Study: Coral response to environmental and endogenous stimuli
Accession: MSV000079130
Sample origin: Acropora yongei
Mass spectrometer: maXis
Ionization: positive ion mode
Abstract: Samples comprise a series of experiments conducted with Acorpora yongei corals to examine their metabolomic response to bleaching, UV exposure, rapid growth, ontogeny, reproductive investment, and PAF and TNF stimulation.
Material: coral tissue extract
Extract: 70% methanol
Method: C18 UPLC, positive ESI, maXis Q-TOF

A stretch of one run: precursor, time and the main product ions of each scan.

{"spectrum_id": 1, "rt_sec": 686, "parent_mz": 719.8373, "peakList": [[133.025,0.153],[158.965,0.420],[226.953,1.000],[226.984,0.146],[227.951,0.153],[242.923,0.280],[243.941,0.306],[265.966,0.229],[267.151,0.182],[270.987,0.137],[277.177,0.146],[294.938,0.331],[309.989,0.341],[310.933,0.162],[336.916,0.194],[362.929,0.207],[375.947,0.153],[377.013,0.153],[379.036,0.143],[388.871,0.162],[396.926,0.188],[407.233,0.223],[420.896,0.169],[430.909,0.166],[488.854,0.153],[540.870,0.255],[593.496,0.153],[599.870,0.169]]}

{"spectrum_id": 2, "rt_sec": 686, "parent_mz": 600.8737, "peakList": [[45.963,0.129],[90.976,0.167],[134.999,0.124],[150.125,0.121],[158.961,0.325],[200.962,0.161],[205.082,0.142],[226.952,1.000],[227.954,0.207],[228.958,0.161],[228.994,0.126],[256.123,0.140],[265.952,0.124],[294.937,0.223],[320.240,0.156],[326.902,0.142],[336.924,0.134],[337.943,0.140],[338.925,0.126],[362.922,0.352],[394.211,0.145],[394.883,0.164],[430.919,0.648],[463.208,0.126],[498.892,0.140],[502.885,0.145],[566.881,0.172],[599.219,0.194]]}

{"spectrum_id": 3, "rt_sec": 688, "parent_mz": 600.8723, "peakList": [[90.978,0.120],[158.964,0.137],[200.948,0.262],[226.951,1.000],[227.957,0.123],[239.974,0.120],[255.124,0.137],[260.916,0.137],[263.123,0.153],[301.208,0.128],[305.172,0.158],[309.134,0.161],[362.927,0.385],[363.932,0.156],[364.930,0.117],[373.170,0.112],[396.871,0.139],[421.897,0.142],[430.916,0.642],[431.343,0.123],[432.913,0.109],[434.890,0.117],[464.206,0.109],[494.295,0.139],[498.908,0.235],[502.880,0.109],[515.874,0.109],[566.891,0.180]]}

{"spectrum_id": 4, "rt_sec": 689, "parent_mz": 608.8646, "peakList": [[92.980,0.111],[130.978,0.101],[158.963,0.124],[172.117,0.116],[200.950,0.424],[226.945,0.233],[256.237,0.141],[265.962,0.291],[266.961,0.099],[267.961,0.103],[268.958,0.118],[271.976,0.135],[294.940,0.101],[301.141,0.163],[336.924,1.000],[337.924,0.105],[339.030,0.118],[339.972,0.111],[379.914,0.111],[397.282,0.118],[404.918,0.332],[404.962,0.105],[430.927,0.094],[538.287,0.109],[540.874,0.105],[541.894,0.122],[585.883,0.129],[605.908,0.118]]}

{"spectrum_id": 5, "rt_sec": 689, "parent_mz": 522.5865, "peakList": [[107.966,0.127],[135.001,0.118],[158.966,0.194],[184.883,0.121],[200.958,0.130],[202.961,0.087],[205.946,0.091],[226.169,0.127],[226.951,0.098],[249.911,0.094],[271.789,0.036],[387.255,0.069],[389.302,0.042],[421.287,0.141],[484.336,0.067],[488.233,0.087],[493.396,0.096],[508.316,0.132],[519.246,0.105],[519.413,0.067],[520.262,0.060],[520.475,0.085],[520.571,0.107],[522.594,1.000]]}

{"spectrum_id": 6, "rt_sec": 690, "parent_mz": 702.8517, "peakList": [[158.962,0.086],[226.951,1.000],[227.955,0.073],[228.955,0.046],[294.940,0.157],[362.926,0.426],[363.926,0.046],[364.928,0.057],[430.913,0.161],[498.885,0.044]]}

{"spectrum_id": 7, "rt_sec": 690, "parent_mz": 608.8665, "peakList": [[129.987,0.184],[135.001,0.105],[158.964,0.194],[197.974,0.130],[200.951,1.000],[201.957,0.168],[214.950,0.117],[220.964,0.132],[226.948,0.267],[227.949,0.093],[242.930,0.097],[249.181,0.077],[265.959,0.067],[267.978,0.144],[268.961,0.085],[270.980,0.091],[298.917,0.079],[318.180,0.093],[324.943,0.081],[336.925,0.397],[351.185,0.113],[361.145,0.128],[362.951,0.132],[397.186,0.095],[404.909,0.075],[430.911,0.073],[440.044,0.067],[606.862,0.101]]}

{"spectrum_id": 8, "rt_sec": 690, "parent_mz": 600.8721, "peakList": [[90.974,0.136],[158.962,0.352],[190.919,0.139],[200.951,0.429],[226.949,1.000],[227.943,0.164],[243.935,0.151],[326.919,0.127],[333.955,0.133],[336.928,0.136],[362.923,0.290],[363.923,0.198],[364.933,0.142],[394.873,0.142],[396.894,0.173],[404.917,0.179],[430.907,0.293],[467.852,0.130],[498.903,0.451],[500.506,0.179],[553.476,0.133],[560.842,0.170],[560.889,0.120],[566.887,0.231],[567.895,0.120],[597.326,0.120],[598.237,0.161],[598.464,0.191]]}

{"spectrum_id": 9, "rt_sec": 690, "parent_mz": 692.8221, "peakList": [[123.037,0.149],[135.003,0.189],[158.963,0.408],[200.948,0.299],[216.921,0.162],[218.917,0.277],[226.949,1.000],[227.951,0.210],[242.929,0.168],[261.945,0.162],[265.960,0.156],[268.935,0.189],[270.992,0.149],[294.932,0.192],[296.993,0.180],[323.223,0.140],[341.128,0.137],[343.898,0.159],[352.899,0.137],[399.887,0.171],[409.145,0.140],[420.881,0.204],[430.908,0.314],[434.884,0.165],[441.280,0.149],[472.902,0.610],[540.902,0.140],[678.848,0.143]]}

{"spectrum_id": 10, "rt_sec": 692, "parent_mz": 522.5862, "peakList": [[85.999,0.062],[147.005,0.048],[158.961,0.088],[163.013,0.086],[199.137,0.055],[200.950,0.072],[200.972,0.049],[216.921,0.071],[226.945,0.084],[228.960,0.039],[233.913,0.029],[274.911,0.068],[337.166,0.062],[338.161,0.036],[338.941,0.026],[343.131,0.048],[363.163,0.077],[371.156,0.032],[386.201,0.058],[452.276,0.064],[519.893,0.023],[520.242,0.046],[522.593,1.000]]}

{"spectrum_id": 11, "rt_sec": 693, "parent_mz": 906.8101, "peakList": [[96.117,0.076],[158.965,0.105],[200.965,0.068],[226.840,0.064],[226.953,0.594],[227.956,0.061],[242.923,0.069],[270.976,0.066],[285.916,0.074],[294.943,0.208],[315.082,0.085],[362.926,0.402],[363.933,0.090],[425.888,0.060],[430.916,1.000],[431.918,0.066],[481.227,0.066],[498.902,0.625],[500.899,0.063],[505.870,0.061],[530.884,0.076],[566.893,0.316],[567.812,0.085],[567.898,0.070],[569.032,0.065],[634.883,0.136],[675.345,0.060],[702.866,0.096]]}

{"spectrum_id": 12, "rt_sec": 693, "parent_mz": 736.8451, "peakList": [[158.965,0.286],[203.109,0.157],[226.952,1.000],[243.961,0.131],[294.937,0.265],[303.155,0.227],[349.335,0.166],[351.208,0.146],[362.928,0.507],[406.960,0.137],[407.213,0.146],[423.951,0.163],[430.918,0.522],[465.218,0.149],[469.905,0.143],[469.935,0.120],[498.902,0.265],[515.968,0.149],[530.856,0.128],[531.017,0.134],[543.351,0.146],[573.169,0.155],[573.860,0.122],[577.480,0.125],[626.892,0.125],[634.885,0.134],[666.828,0.198],[702.863,0.181]]}

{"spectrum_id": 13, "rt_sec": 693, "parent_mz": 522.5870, "peakList": [[90.984,0.547],[158.963,0.846],[161.018,0.299],[197.977,0.316],[226.953,1.000],[242.279,0.419],[245.037,0.308],[247.085,0.214],[252.211,0.402],[260.158,0.368],[289.907,0.436],[294.158,0.299],[295.142,0.462],[317.957,0.368],[320.126,0.504],[327.907,0.521],[361.139,0.359],[405.239,0.308],[422.707,0.376],[451.275,0.316],[455.309,0.325],[460.261,0.539],[481.289,0.214],[505.042,0.291],[519.927,0.239],[520.576,0.359],[520.867,0.137]]}

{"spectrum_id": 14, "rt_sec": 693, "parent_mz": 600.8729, "peakList": [[148.957,0.184],[158.962,0.395],[226.915,0.140],[226.953,1.000],[227.956,0.112],[233.920,0.096],[238.106,0.197],[251.156,0.107],[265.974,0.107],[270.986,0.148],[294.935,0.120],[350.165,0.112],[362.926,0.488],[371.883,0.107],[396.062,0.132],[416.859,0.138],[430.916,0.351],[432.940,0.140],[434.876,0.143],[447.904,0.127],[472.895,0.127],[475.165,0.132],[495.937,0.099],[498.893,0.104],[532.407,0.146],[566.893,0.182],[570.856,0.104],[597.342,0.104]]}

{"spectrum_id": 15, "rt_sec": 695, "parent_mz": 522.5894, "peakList": [[107.960,0.071],[123.037,0.086],[125.023,0.054],[158.960,0.135],[181.948,0.056],[216.924,0.063],[226.951,0.151],[253.872,0.042],[265.964,0.057],[267.713,0.022],[294.936,0.064],[404.030,0.054],[413.255,0.053],[418.290,0.057],[488.761,0.101],[489.315,0.054],[519.817,0.052],[520.594,0.063],[522.596,1.000]]}

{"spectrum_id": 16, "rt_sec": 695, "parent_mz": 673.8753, "peakList": [[128.954,0.145],[158.962,0.248],[197.979,0.210],[200.951,0.648],[216.915,0.165],[226.951,1.000],[227.965,0.174],[239.964,0.148],[265.963,0.610],[266.000,0.148],[266.967,0.139],[315.125,0.219],[333.961,0.168],[336.927,0.181],[336.966,0.226],[337.927,0.316],[341.195,0.155],[362.937,0.145],[401.928,0.190],[404.987,0.216],[437.181,0.161],[443.932,0.165],[447.899,0.200],[461.034,0.139],[470.923,0.139],[514.865,0.181],[670.429,0.135],[672.224,0.142]]}

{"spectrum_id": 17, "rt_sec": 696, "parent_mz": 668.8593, "peakList": [[135.007,0.133],[158.962,0.477],[226.950,1.000],[227.954,0.182],[239.963,0.205],[268.941,0.142],[294.936,0.197],[310.934,0.176],[325.061,0.147],[333.940,0.173],[355.888,0.139],[362.924,0.448],[379.965,0.130],[397.059,0.124],[401.935,0.130],[421.384,0.150],[430.914,0.303],[432.901,0.176],[444.879,0.139],[464.902,0.173],[468.881,0.124],[474.933,0.121],[498.904,0.416],[500.920,0.173],[566.885,0.142],[573.840,0.130],[598.395,0.156],[634.881,0.263]]}

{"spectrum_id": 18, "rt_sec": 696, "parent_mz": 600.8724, "peakList": [[150.141,0.135],[158.966,1.000],[200.946,0.187],[226.949,0.966],[227.079,0.122],[228.963,0.177],[232.901,0.180],[294.929,0.315],[294.956,0.147],[326.893,0.141],[331.124,0.138],[336.916,0.174],[350.089,0.116],[361.164,0.138],[362.926,0.645],[363.937,0.174],[420.874,0.159],[430.914,0.501],[432.918,0.141],[434.890,0.144],[463.223,0.162],[495.811,0.119],[498.907,0.196],[503.337,0.122],[542.857,0.122],[566.880,0.242],[578.037,0.232],[597.534,0.147]]}

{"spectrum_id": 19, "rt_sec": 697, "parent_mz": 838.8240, "peakList": [[135.001,0.076],[158.961,0.100],[159.969,0.053],[226.951,0.920],[243.948,0.057],[294.938,0.191],[362.926,0.801],[363.933,0.165],[370.873,0.065],[401.150,0.057],[401.920,0.078],[404.922,0.057],[424.352,0.057],[430.914,1.000],[494.559,0.058],[497.311,0.074],[498.900,0.439],[499.904,0.060],[563.853,0.068],[566.895,0.162],[631.358,0.059],[638.846,0.052],[676.885,0.080],[702.905,0.053],[705.393,0.059],[770.860,0.068],[777.182,0.062],[838.828,0.067]]}

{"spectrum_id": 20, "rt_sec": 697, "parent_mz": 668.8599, "peakList": [[158.966,0.119],[159.162,0.124],[226.951,1.000],[227.956,0.111],[277.103,0.149],[328.237,0.106],[340.905,0.124],[344.944,0.104],[362.925,0.568],[363.939,0.159],[394.873,0.129],[394.984,0.121],[413.282,0.149],[430.914,0.270],[431.917,0.144],[441.072,0.144],[441.285,0.131],[465.162,0.151],[473.327,0.111],[493.227,0.149],[498.897,0.217],[566.899,0.212],[568.888,0.126],[573.859,0.104],[591.208,0.139],[603.602,0.116],[634.882,0.104],[666.606,0.124]]}

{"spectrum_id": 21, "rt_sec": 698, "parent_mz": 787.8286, "peakList": [[158.963,0.309],[226.950,1.000],[228.949,0.155],[242.931,0.208],[243.938,0.170],[244.940,0.192],[284.927,0.177],[294.933,0.164],[311.928,0.265],[336.937,0.397],[362.927,0.385],[364.926,0.167],[367.161,0.170],[378.923,0.256],[379.909,0.249],[394.292,0.214],[404.910,0.196],[419.149,0.173],[447.896,0.281],[462.175,0.167],[469.931,0.189],[473.916,0.167],[498.891,0.151],[514.876,0.170],[515.917,0.161],[731.831,0.177],[744.837,0.180],[785.636,0.189]]}

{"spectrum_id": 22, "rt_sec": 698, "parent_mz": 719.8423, "peakList": [[158.964,0.164],[159.966,0.151],[208.944,0.198],[226.950,1.000],[242.926,0.170],[243.940,0.198],[265.961,0.428],[294.940,0.167],[309.021,0.148],[325.151,0.154],[336.924,0.195],[354.014,0.189],[362.926,0.277],[378.915,0.201],[379.923,0.286],[391.917,0.223],[404.920,0.160],[406.959,0.164],[430.906,0.195],[431.280,0.157],[446.909,0.220],[447.903,0.192],[459.010,0.160],[472.907,0.186],[523.585,0.145],[583.890,0.141],[607.471,0.173],[608.909,0.201]]}

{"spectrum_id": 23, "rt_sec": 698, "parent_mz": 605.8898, "peakList": [[107.968,0.166],[129.987,0.117],[158.966,0.200],[158.989,0.138],[200.951,1.000],[201.221,0.120],[201.956,0.195],[216.924,0.109],[226.950,0.551],[242.917,0.107],[242.942,0.127],[243.943,0.255],[249.182,0.107],[265.960,0.140],[266.975,0.112],[268.939,0.156],[279.155,0.135],[310.268,0.114],[335.069,0.122],[336.931,0.418],[401.931,0.164],[404.922,0.120],[411.165,0.192],[415.032,0.112],[420.181,0.122],[427.959,0.190],[437.169,0.135],[511.911,0.112]]}

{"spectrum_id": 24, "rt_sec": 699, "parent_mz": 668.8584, "peakList": [[159.969,0.131],[160.047,0.143],[197.767,0.105],[226.952,1.000],[226.998,0.162],[265.967,0.212],[270.984,0.136],[293.172,0.105],[294.942,0.200],[320.225,0.124],[333.945,0.107],[362.929,0.367],[363.919,0.109],[392.240,0.117],[393.301,0.100],[430.912,0.426],[432.913,0.171],[437.183,0.133],[461.897,0.114],[465.222,0.105],[467.156,0.138],[474.076,0.109],[498.901,0.200],[498.990,0.109],[566.879,0.293],[567.887,0.133],[579.887,0.155],[625.039,0.109]]}

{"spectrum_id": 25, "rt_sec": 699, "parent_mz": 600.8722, "peakList": [[91.981,0.120],[124.898,0.117],[158.962,0.372],[190.922,0.138],[200.951,0.324],[222.158,0.113],[226.950,1.000],[239.964,0.149],[242.923,0.140],[243.942,0.117],[270.979,0.106],[294.940,0.147],[294.971,0.149],[295.980,0.138],[330.933,0.138],[330.966,0.117],[336.929,0.156],[362.930,0.508],[363.925,0.170],[394.885,0.175],[396.861,0.115],[403.290,0.140],[430.911,0.345],[436.890,0.131],[438.860,0.103],[498.896,0.138],[500.904,0.124],[566.890,0.129]]}

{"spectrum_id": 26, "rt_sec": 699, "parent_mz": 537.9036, "peakList": [[111.084,0.188],[129.988,0.596],[130.973,0.153],[131.991,0.150],[132.990,0.213],[158.966,0.414],[200.952,1.000],[216.939,0.178],[218.928,0.156],[221.965,0.162],[226.951,0.414],[227.962,0.159],[243.215,0.239],[251.121,0.191],[262.980,0.153],[265.961,0.341],[268.943,0.156],[298.906,0.188],[311.184,0.166],[313.139,0.156],[380.889,0.204],[419.207,0.162],[421.263,0.194],[447.907,0.166],[507.800,0.178],[535.329,0.283],[535.819,0.162],[536.350,0.172]]}

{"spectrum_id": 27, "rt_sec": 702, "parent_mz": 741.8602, "peakList": [[129.989,0.169],[135.001,0.138],[158.963,0.141],[200.956,0.372],[226.949,0.514],[227.953,0.141],[232.905,0.172],[265.963,1.000],[268.938,0.160],[275.117,0.200],[294.944,0.138],[307.142,0.166],[336.929,0.520],[362.924,0.308],[378.931,0.163],[401.936,0.151],[404.919,0.268],[430.289,0.157],[430.934,0.148],[447.904,0.178],[469.913,0.215],[498.890,0.219],[514.153,0.194],[564.895,0.157],[579.926,0.154],[650.875,0.148],[697.609,0.138],[707.468,0.188]]}

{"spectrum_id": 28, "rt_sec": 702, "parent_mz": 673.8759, "peakList": [[158.961,0.148],[200.951,0.539],[216.930,0.101],[218.915,0.115],[226.950,1.000],[242.926,0.120],[265.960,0.475],[266.972,0.141],[270.986,0.104],[284.259,0.101],[294.933,0.111],[297.904,0.113],[307.177,0.115],[310.910,0.101],[329.252,0.139],[336.926,0.191],[388.929,0.125],[393.290,0.134],[401.151,0.146],[401.937,0.118],[406.880,0.132],[411.214,0.104],[430.916,0.158],[441.913,0.139],[446.897,0.144],[447.891,0.151],[499.840,0.108],[605.384,0.132]]}

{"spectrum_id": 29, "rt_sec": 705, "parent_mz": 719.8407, "peakList": [[132.985,0.141],[158.962,0.165],[174.951,0.171],[175.183,0.150],[226.950,1.000],[242.922,0.329],[243.939,0.285],[244.975,0.165],[245.957,0.182],[265.959,0.318],[271.313,0.144],[310.938,0.135],[311.926,0.144],[354.906,0.135],[362.924,0.215],[378.187,0.138],[378.961,0.132],[379.911,0.138],[380.948,0.141],[381.115,0.138],[404.905,0.150],[430.920,0.332],[439.360,0.132],[446.922,0.171],[464.887,0.141],[498.897,0.147],[508.935,0.150],[653.339,0.153]]}

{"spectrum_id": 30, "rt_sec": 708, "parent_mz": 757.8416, "peakList": [[158.966,0.278],[193.082,0.149],[200.948,0.140],[216.924,0.152],[226.950,1.000],[265.958,0.436],[283.009,0.129],[285.922,0.181],[294.935,0.234],[336.918,0.243],[341.012,0.129],[350.995,0.137],[352.899,0.263],[362.925,0.582],[420.883,0.196],[430.913,0.389],[434.892,0.132],[472.925,0.143],[474.932,0.129],[498.900,0.149],[605.918,0.140],[608.910,0.137],[685.432,0.211],[686.438,0.263],[687.424,0.304],[687.464,0.181],[702.891,0.149],[755.441,0.330]]}
